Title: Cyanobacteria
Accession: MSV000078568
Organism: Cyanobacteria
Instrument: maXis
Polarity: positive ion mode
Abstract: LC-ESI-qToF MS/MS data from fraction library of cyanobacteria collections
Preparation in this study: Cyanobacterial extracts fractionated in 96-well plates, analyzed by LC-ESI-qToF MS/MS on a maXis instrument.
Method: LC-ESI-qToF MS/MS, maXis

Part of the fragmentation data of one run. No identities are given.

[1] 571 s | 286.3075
286.3112/100
284.2961/19
282.2316/4
251.8931/5
245.9050/5
245.8707/4
243.8991/5
240.7697/5
240.1617/5
238.0012/4
232.8705/4
226.2214/8
222.8066/4
221.0335/4
216.8926/4
213.2178/4
174.8805/5
172.1303/4
156.8911/4
140.1191/4
135.1212/4
121.1005/4

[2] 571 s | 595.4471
595.4556/100
580.4761/8
566.2595/8
548.6142/8
541.4583/10
539.7645/10
526.4194/8
457.8577/9
329.1703/9
325.3644/10
312.2268/8
301.2051/8
299.2566/10
274.2702/8
220.9300/9
208.1304/10
207.2040/8
201.0532/8
200.1688/10
184.8875/11
154.0495/8
134.0915/10

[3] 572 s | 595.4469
593.4221/100
591.8719/82
582.4398/82
579.4065/71
499.1484/77
494.5669/94
430.9199/79
418.1977/82
403.2812/70
340.3385/73
334.7145/88
321.9159/86
311.1617/70
301.2117/76
251.0753/83
203.1896/76
180.1067/82
175.0040/70
174.1310/70
170.1538/73
147.0433/77
125.1307/74

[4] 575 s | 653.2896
653.2971/100
651.4500/5
635.2830/7
620.9186/6
593.2773/3
579.2604/5
562.2510/4
561.2468/3
553.2684/8
552.2678/8
547.2703/3
537.2542/4
536.2683/4
535.2740/6
507.2755/8
504.2471/6
503.2419/6
492.2082/4
465.2258/5
451.2077/3
422.2427/3
362.9226/3

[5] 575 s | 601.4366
601.4387/100
599.8559/10
599.3914/69
599.2925/6
598.3992/13
592.8393/8
585.4340/7
481.7106/7
475.2974/6
446.0634/6
430.3561/7
417.2975/7
385.7090/7
383.3244/6
310.9854/7
289.1370/8
265.1659/7
226.9470/8
193.0979/8
163.1164/6
151.1501/7
110.1034/7

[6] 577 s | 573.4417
573.4482/100
570.4434/5
557.3799/5
518.7473/7
474.3659/5
441.8802/6
426.2667/6
425.3180/6
418.0469/9
405.2940/5
391.2373/5
377.3358/5
375.2432/7
335.1770/6
309.1320/6
231.1300/6
206.9633/7
181.1016/7
147.0468/7
133.0997/6
131.0684/7
51.9104/6

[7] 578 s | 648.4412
648.4420/35
645.4571/23
635.2892/46
609.2975/18
607.2864/17
593.2740/54
576.2712/18
575.2672/44
566.2850/100
551.2665/29
549.2820/75
537.2415/23
521.2939/49
503.2421/70
492.2110/31
466.2410/34
465.2242/52
452.2205/17
451.2123/51
422.2430/35
421.2359/27
407.2173/16

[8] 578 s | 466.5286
466.5352/100
464.3730/39
271.2439/2
270.2392/4
242.2816/2
242.2134/3
198.1855/2

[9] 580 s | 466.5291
466.5334/100
464.3690/21
460.4443/2
423.3202/2
419.9442/3
408.2634/3
398.3427/3
397.3224/2
386.2327/3
337.7462/2
327.2793/3
299.2849/4
298.2740/7
278.0926/3
271.2426/6
270.2440/7
264.2039/3
242.2818/4
242.2090/13
226.2187/4
171.1595/3
153.0302/3

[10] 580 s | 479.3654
479.3700/100
477.3107/4
477.2777/4
476.3823/6
470.1860/5
448.3063/6
443.3514/4
441.3923/4
439.3505/5
423.0579/5
414.2533/5
412.2141/4
411.8707/5
408.6857/5
363.7000/5
270.3145/5
263.2374/5
254.0477/4
199.0731/4
149.1257/5
123.0792/4
95.0819/4

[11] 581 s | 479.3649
479.3682/100
476.3213/7
459.2960/7
445.7937/7
418.6764/10
405.2325/6
341.2189/9
308.6762/8
287.0927/10
270.3111/14
267.7744/8
265.9050/7
242.2005/6
228.2785/8
227.1642/9
214.8998/7
153.9968/9
147.1151/8
145.0630/6
137.0851/7
133.1015/8
105.0663/8

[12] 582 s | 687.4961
687.4979/100
685.4459/15
657.4973/11
638.8552/8
589.4420/13
588.4373/35
572.4114/8
558.4315/10
541.2471/9
491.3199/8
489.3599/19
472.3419/15
457.4210/8
443.3615/12
375.2959/9
374.2016/9
363.2406/8
329.0856/11
277.2136/8
257.1470/10
235.1315/8
146.1125/8

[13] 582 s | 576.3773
576.3840/49
574.4503/75
574.3817/11
573.4485/100
573.3595/10
573.2975/10
565.9029/9
556.7531/9
506.8556/9
467.2938/16
437.1454/11
401.2118/9
399.1254/11
359.6949/11
357.1890/9
352.3417/9
300.1854/9
284.0856/9
210.1846/9
153.0917/9
147.0499/9
123.9618/10

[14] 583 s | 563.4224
563.4282/100
561.4153/9
561.3693/7
561.2626/5
560.4592/4
560.3804/5
494.5822/4
481.1956/4
466.5361/6
430.9141/6
424.3615/4
363.9207/4
362.9262/6
356.9091/5
337.6517/6
311.2164/4
294.9294/6
277.2009/4
226.9514/12
176.0691/4
137.0225/4
129.1001/4

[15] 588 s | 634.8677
633.1608/16
632.4557/92
631.4533/100
611.3911/9
602.5596/9
596.3804/9
559.2723/10
498.8990/9
487.1324/10
463.3307/9
444.2562/9
363.9383/9
362.9260/16
361.2388/9
332.8254/11
290.1761/10
226.9530/16
207.0650/10
196.1042/9
158.9635/10
158.1015/10
157.9238/9

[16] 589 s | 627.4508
625.4927/100
625.3600/65
624.6066/93
562.4886/66
535.6546/66
487.3271/68
485.3295/75
458.8658/74
457.1789/72
433.3630/65
421.3995/66
365.9965/69
322.8620/65
303.2281/96
296.3359/65
281.1581/75
216.0366/66
179.1512/66
175.1115/63
158.9603/68
125.1459/81
123.0418/63

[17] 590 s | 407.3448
405.3327/100
405.2581/27
391.3350/32
390.3237/24
389.3164/30
376.7168/27
372.2335/24
370.3810/25
359.2376/40
341.2422/24
329.2342/24
323.2282/37
317.2114/27
315.3000/24
301.1902/26
287.1437/24
277.1444/28
251.1756/43
219.1046/31
149.0579/35
135.0029/26
71.0092/25

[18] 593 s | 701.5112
701.5185/100
699.4886/3
699.4509/4
671.5120/7
602.4504/9
591.4433/3
590.4490/7
589.4354/10
588.4341/38
573.4373/3
559.4280/5
558.4264/4
557.4390/4
542.4313/6
490.3747/5
489.3663/9
443.3608/6
430.9137/6
378.2328/5
376.2770/5
226.9488/5
216.1419/14

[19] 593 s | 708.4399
708.4474/100
706.7773/4
706.5209/4
706.0420/3
704.5339/3
647.5949/4
561.4798/3
547.4573/3
521.3296/5
520.3344/6
519.3284/27
494.5652/3
494.3191/11
493.3127/31
467.5274/3
397.2757/3
285.1394/3
284.8921/3
261.1078/3
226.9502/3
216.1454/5
194.1450/3

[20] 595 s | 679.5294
679.5375/87
677.4575/15
652.5392/14
651.5386/11
567.4556/7
566.4529/48
548.4388/8
467.3835/9
450.3634/8
449.3696/33
447.9030/9
422.3619/9
421.3791/13
344.2558/19
336.2856/7
232.1757/15
231.1696/100
226.9505/16
213.1632/12
186.1478/10
147.0818/8
132.1014/12

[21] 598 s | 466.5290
466.5347/100
453.8157/2
448.1392/2
437.8173/3
431.2866/2
419.4236/2
411.9043/2
409.7822/2
406.4088/2
399.3337/2
398.2128/2
394.6739/2
387.3574/2
387.3221/2
345.7204/2
311.2283/2
254.9789/2
244.3061/2
214.2482/2
184.8954/2
177.1194/2
159.1200/2

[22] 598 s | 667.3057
667.3112/42
665.4293/58
664.4202/100
663.4556/11
580.3091/8
575.2698/12
567.2906/8
550.3023/10
524.2516/8
503.2568/9
481.5413/8
476.3038/25
475.3053/14
466.2356/10
450.2887/13
449.2876/33
398.8923/16
271.1603/8
238.1482/8
226.9508/12
225.7632/8
213.1622/8

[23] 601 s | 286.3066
284.3353/15
284.2940/100
273.1999/8
273.1506/7
268.9627/10
268.3168/8
263.8817/18
243.2343/9
235.2029/8
233.8983/8
226.9434/10
220.9329/8
205.0208/10
170.1125/9
156.9833/8
155.1880/10
143.1285/8
141.1849/7
127.1157/10
103.0810/20
64.9055/9
58.9229/9

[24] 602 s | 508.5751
508.5805/100
506.5976/4
506.4209/8
506.2213/4
505.8253/5
505.4336/7
505.3239/4
492.5496/5
467.3533/5
465.3164/4
334.2375/5
331.2314/5
327.1975/4
307.8700/4
306.8972/9
256.2964/7
218.0898/4
201.1432/7
157.1427/4
139.1112/4
136.0854/4
109.0993/4

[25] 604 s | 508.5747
508.5804/100
506.7182/4
506.5607/5
506.4197/11
505.4223/14
505.3680/5
453.8069/4
450.4930/6
449.7963/4
434.3713/4
410.4712/5
388.6823/4
371.1645/8
353.1726/4
311.0490/5
306.8879/5
270.3283/5
257.1796/4
226.9509/6
219.1756/4
136.0876/8
133.0973/4

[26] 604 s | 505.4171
505.4198/100
503.5019/29
503.4103/29
488.4412/29
482.0128/33
467.3533/61
465.3358/32
465.2285/27
464.3788/36
459.1566/35
431.3318/27
422.5188/35
389.8643/31
388.8628/27
388.8353/32
329.2491/28
327.1685/29
288.9209/28
256.2962/27
203.0218/34
184.8881/54
147.0421/35

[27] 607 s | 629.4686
629.4774/100
627.4567/1
627.3596/1
608.4814/1
601.4808/1
226.9475/1

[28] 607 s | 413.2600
411.4717/83
411.3492/55
411.3119/64
410.4743/100
397.3755/46
395.3572/86
301.1877/49
297.3004/51
233.2228/48
216.9217/58
205.2003/46
187.1487/62
171.1211/50
171.0977/44
159.1131/53
159.0850/58
156.9533/52
151.1408/50
145.1003/84
131.0808/51
105.0693/47
95.0881/53

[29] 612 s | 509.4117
509.4177/100
507.5373/7
507.4248/7
506.5778/9
493.5654/6
492.5533/6
484.0910/5
444.1788/5
435.7956/6
420.8433/6
395.2276/5
349.0034/6
319.0509/5
300.7109/5
284.8151/6
284.3250/5
270.3170/6
231.8507/5
226.9476/9
178.9412/6
142.0492/5
123.1194/8

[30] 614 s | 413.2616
411.4751/22
411.2953/9
410.4736/43
410.3914/8
395.4142/9
395.3724/15
373.1646/8
302.1460/24
301.1416/100
286.7570/12
277.9777/9
262.9190/9
252.8765/10
216.9215/8
207.2154/9
190.0170/18
189.0177/33
172.0128/9
152.8167/9
139.9389/11
125.0351/8
115.0793/9

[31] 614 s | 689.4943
689.5015/100
687.5125/15
687.4183/7
686.4858/7
686.3756/7
685.1983/7
646.4387/8
604.1379/8
509.2044/8
493.3362/7
489.3654/7
434.2353/8
429.2353/7
420.8659/7
413.2543/7
365.2139/7
360.3387/9
317.1983/8
297.1359/9
295.2348/6
274.0658/7
173.0533/8

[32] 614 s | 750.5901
709.3809/5
415.2739/5
414.2696/23
413.2671/100
301.1415/11
189.0152/10

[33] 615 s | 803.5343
415.2740/10
414.2673/18
413.2652/100
301.1407/17
189.0146/10

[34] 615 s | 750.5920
709.3698/6
415.2701/8
414.2681/29
413.2657/100
301.1403/12
189.0150/23
171.0086/5

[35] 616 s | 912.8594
910.6558/8
909.6429/7
646.4745/7
579.7206/6
538.2370/8
524.7155/7
524.5916/21
523.6021/63
522.5950/100
495.5621/8
491.3156/7
466.5427/7
451.3583/6
451.2907/7
442.1787/7
431.9137/9
399.2648/9
356.2080/7
320.8692/6
226.9520/8
191.1802/6
161.0639/8

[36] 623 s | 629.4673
629.4734/100
627.4252/19
626.6574/5
610.5800/3
598.3951/3
585.4370/3
534.5807/5
468.3273/3
434.8760/3
426.6884/3
362.9229/4
360.3303/3
339.1483/3
317.1150/3
293.2070/3
267.2827/3
249.1635/3
226.9481/8
213.8826/3
158.9641/3
127.0746/3
121.0669/3

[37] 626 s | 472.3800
472.3821/100
470.3976/14
469.3837/54
468.1984/17
455.4098/14
453.7082/13
453.4114/13
437.2621/15
411.3496/19
371.2122/14
369.2361/17
361.3275/28
360.3289/24
318.6589/13
260.9013/18
252.8752/21
249.0757/14
218.9806/16
191.1967/15
187.0744/15
152.0788/15
139.1530/19

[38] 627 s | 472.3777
472.3802/100
470.3881/22
469.3895/23
466.7046/9
454.4880/9
453.8135/9
442.0395/10
438.2776/11
430.2725/10
427.2927/9
418.4153/11
360.3365/8
318.3139/10
311.1285/8
310.3882/10
308.8297/11
226.9450/9
158.9536/9
135.0511/9
135.0003/8
123.1166/9
107.0894/14

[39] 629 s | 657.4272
657.4304/100
610.2209/8
592.4843/7
557.3774/7
541.4272/7
523.4384/7
409.3011/8
383.2261/7
375.2455/7
357.1850/7
320.8546/10
315.9074/7
286.2264/7
259.2095/9
252.8744/7
230.2221/8
220.9346/7
198.1192/7
184.8823/7
160.9675/8
140.1006/7
123.0636/8

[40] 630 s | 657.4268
657.4308/100
655.4410/12
628.4937/6
623.5089/5
620.5205/5
603.4500/6
592.4457/6
497.2715/5
486.3596/6
457.8466/5
454.8491/5
382.1322/5
371.2005/6
362.2473/5
345.1604/5
320.8587/5
316.0420/5
304.1642/5
252.8708/8
237.1041/6
226.9479/9
154.0536/7

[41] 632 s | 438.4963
438.4992/100
433.5250/6
417.7492/7
408.3564/8
401.4278/6
362.3315/7
360.3716/9
360.3176/8
355.1237/8
340.3598/7
320.8733/6
301.1765/7
298.3061/7
288.9123/8
279.2459/9
261.1204/6
226.9456/6
216.9241/7
185.0087/7
161.0967/7
149.0190/7
100.0770/8

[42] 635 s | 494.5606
494.5652/100
492.4024/35
362.9237/1
298.2701/1
271.2465/2
270.2419/10
226.9489/2

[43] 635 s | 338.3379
329.0897/18
321.3143/100
312.2221/18
303.3028/27
291.8373/22
242.2411/20
242.1698/19
219.2166/16
212.2030/22
195.1686/17
195.1055/20
186.8950/22
170.1534/23
165.1644/17
163.1469/18
156.1360/16
132.9778/16
114.0891/16
111.1169/17
109.0990/18
100.0736/18
95.0869/16

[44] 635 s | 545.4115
545.4159/100
543.3763/5
490.8089/4
464.6870/3
419.2750/5
413.3144/4
389.2273/4
350.3351/4
347.1941/4
333.1731/3
320.1604/6
305.2313/3
293.2126/3
293.1415/4
267.0913/4
246.2350/3
239.0731/3
199.0916/6
177.0587/7
159.9694/3
155.0659/4
112.0522/3

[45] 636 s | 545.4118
545.4169/100
543.4446/3
543.3935/3
542.4475/3
481.3871/2
476.4042/3
471.2096/3
362.8465/2
322.8404/3
308.8793/2
294.1470/2
293.1355/3
263.1180/3
252.8771/2
216.1038/2
199.0970/2
191.1032/3
184.9003/2
178.0632/3
171.0632/5
155.0658/2
90.9796/3

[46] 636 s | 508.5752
508.5807/100
506.5731/5
505.3023/5
504.2737/4
489.8082/4
469.7849/4
461.1666/4
447.2240/4
443.3558/4
436.0645/4
432.8120/4
375.0417/4
366.6744/4
364.8093/4
328.8837/4
306.1723/4
277.7642/4
271.3247/4
269.3011/4
262.9050/4
238.8945/4
226.9604/4

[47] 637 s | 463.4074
463.4105/100
461.4359/22
461.3204/24
444.4293/18
420.9115/22
420.7890/23
400.9410/19
392.3117/19
362.9375/17
349.1400/19
331.2667/20
325.1620/17
315.8938/26
308.9142/18
287.8015/20
242.2843/23
228.9106/26
226.9417/19
221.1213/26
185.1602/26
158.9664/26
150.8785/22

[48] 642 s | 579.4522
579.4575/100
577.5474/4
577.4861/5
576.8926/4
576.3857/4
555.7397/5
537.3651/4
536.5742/6
512.4413/5
509.4225/4
468.9873/4
441.3148/5
430.9118/4
379.9221/4
378.9024/6
322.1935/4
320.8588/4
295.2268/4
252.8770/4
226.9545/8
202.1658/5
191.1749/4

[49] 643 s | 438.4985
438.5022/100
436.7409/4
436.4400/3
436.2778/2
436.2363/2
435.3757/2
419.3829/2
394.7926/3
390.1359/2
384.0505/3
312.3319/4
301.1702/3
298.9395/2
277.2843/2
271.1866/2
255.9015/2
243.2868/2
242.2825/3
231.1664/2
214.2572/3
204.9664/3
184.2086/3

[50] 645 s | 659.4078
659.4153/100
657.4431/40
656.3000/12
655.4913/20
592.4810/9
524.8290/13
494.5600/9
478.8189/9
456.8421/13
455.8440/11
455.3596/14
453.8658/9
448.2708/12
447.2697/38
371.8267/9
349.2334/10
323.2701/9
249.9124/11
235.1335/42
226.9481/10
217.1675/9
182.1958/12

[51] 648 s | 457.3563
457.3576/100
455.3926/5
455.3360/14
455.2866/8
454.4588/6
445.5417/6
434.3950/7
414.2005/6
403.3116/9
363.8251/8
358.2393/7
327.2612/7
324.8891/7
322.1039/7
259.1649/6
237.9939/10
215.1421/7
215.0954/7
191.0701/8
184.8893/7
145.1014/6

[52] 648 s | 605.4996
603.3984/100
603.3114/71
602.4404/74
586.6082/63
573.4072/65
536.8755/65
536.1057/86
508.3848/63
494.4268/63
488.7864/62
472.8049/72
405.3087/68
404.9521/66
394.1705/71
388.3320/63
340.9286/66
337.1976/63
331.2013/92
325.3700/75
311.2202/83
207.1026/80
150.0633/65

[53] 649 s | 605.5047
605.5106/100
603.5045/2
603.4520/7
603.4109/8
602.4724/5
597.5745/2
587.4585/2
560.3909/2
477.3527/2
466.4312/1
436.2815/2
434.3214/2
419.3091/2
405.8397/2
397.2440/1
372.0573/2
362.9326/2
283.1746/2
226.9517/2
190.0128/1
184.8844/2
176.1009/2

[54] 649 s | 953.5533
953.5663/100
936.5569/11
753.3522/9
656.2909/21
638.2655/10
613.2919/20
612.2957/14
598.2603/9
597.2706/14
593.2424/13
583.2548/9
570.2540/14
554.2773/13
552.2390/10
541.2742/10
537.2513/9
526.2528/11
521.2465/11
511.2686/15
430.9203/9
226.9523/18
158.9668/9

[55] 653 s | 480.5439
477.3845/57
477.3280/55
476.5021/100
468.9851/54
464.4487/52
443.3203/51
441.2900/97
422.5158/52
414.3648/61
380.4167/51
375.9345/59
369.2037/58
343.2018/51
258.2763/64
256.3033/74
256.2682/51
254.2871/70
242.9365/51
231.8239/57
228.9569/52
228.2798/68
226.9645/65

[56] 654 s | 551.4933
551.4999/100
549.6046/8
549.4529/19
549.3824/14
549.2341/7
548.8389/7
548.6164/7
531.4852/8
516.2988/7
508.5537/13
493.5586/7
472.4398/8
426.4772/8
364.3398/10
335.8595/7
298.3141/7
276.2781/7
272.2403/9
268.2908/8
200.9489/8
175.0649/8
130.0748/8

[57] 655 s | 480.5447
480.5518/100
478.4863/3
470.7711/4
469.5239/4
459.0254/4
451.2040/4
355.2675/3
340.7392/4
336.2716/4
299.3048/4
263.1256/6
257.3047/3
256.3010/4
256.2592/3
255.2845/3
254.2881/4
252.0890/5
244.9166/3
242.2920/4
229.2822/3
228.2797/4
45.9271/3

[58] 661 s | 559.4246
557.8257/53
557.5437/100
557.4464/65
557.3954/90
557.3510/74
556.4586/47
555.5950/45
551.5630/49
545.4750/45
493.4366/54
487.7496/67
430.9089/51
428.3728/51
362.9343/46
284.8248/48
263.2541/48
226.9541/98
220.9382/48
217.8604/46
216.9242/53
159.9645/52
158.9640/46

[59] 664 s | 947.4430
947.4566/100
945.6347/2
931.4167/2
929.6682/2
903.5761/2
707.4155/2
668.2532/2
627.3562/2
625.2675/3
599.2374/2
522.2001/2
495.5722/3
437.2151/2
430.9120/2
362.9323/3
306.9079/2
299.1986/2
280.1444/3
271.0302/2
226.9532/5
158.9658/5
137.1304/2

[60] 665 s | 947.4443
947.4523/100
945.6882/2
945.5731/1
944.7026/1
931.2955/1
903.5585/1
801.4456/1
745.7682/1
689.7513/1
677.8223/1
668.2697/1
666.4957/1
664.4727/1
656.2890/1
522.5880/1
466.5421/1
420.8421/1
407.2266/1
351.2295/1
226.9575/3
205.0826/1
158.9669/2

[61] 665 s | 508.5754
508.5806/100
506.5631/5
490.4471/2
487.4264/3
478.3611/2
441.1374/3
351.3787/3
318.7941/3
294.0480/2
285.3284/2
284.3355/2
256.3011/6
256.2677/3
237.1503/2
236.2378/3
235.1286/2
228.2606/2
207.2059/2
200.8717/3
165.1281/3
146.1174/2
122.0942/2

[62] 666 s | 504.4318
504.4334/100
502.4905/40
502.4401/34
501.3420/47
501.2033/30
460.9614/25
437.1878/25
428.3227/30
404.2557/25
388.8603/52
374.3093/54
348.2814/25
345.2644/30
331.2812/26
320.8662/27
310.0803/28
290.2073/30
256.2956/27
226.9484/25
191.1005/26
184.8919/28
150.0874/25

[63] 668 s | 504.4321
504.4266/62
502.3740/59
501.5145/68
501.3300/56
488.4523/79
467.3234/60
449.2622/55
436.7159/68
363.8470/56
320.8558/100
318.2284/54
304.2539/56
276.1932/57
263.1269/56
262.2522/98
256.3045/60
252.8847/54
210.2303/54
197.9761/54
192.1303/54
184.8861/95
164.1062/57
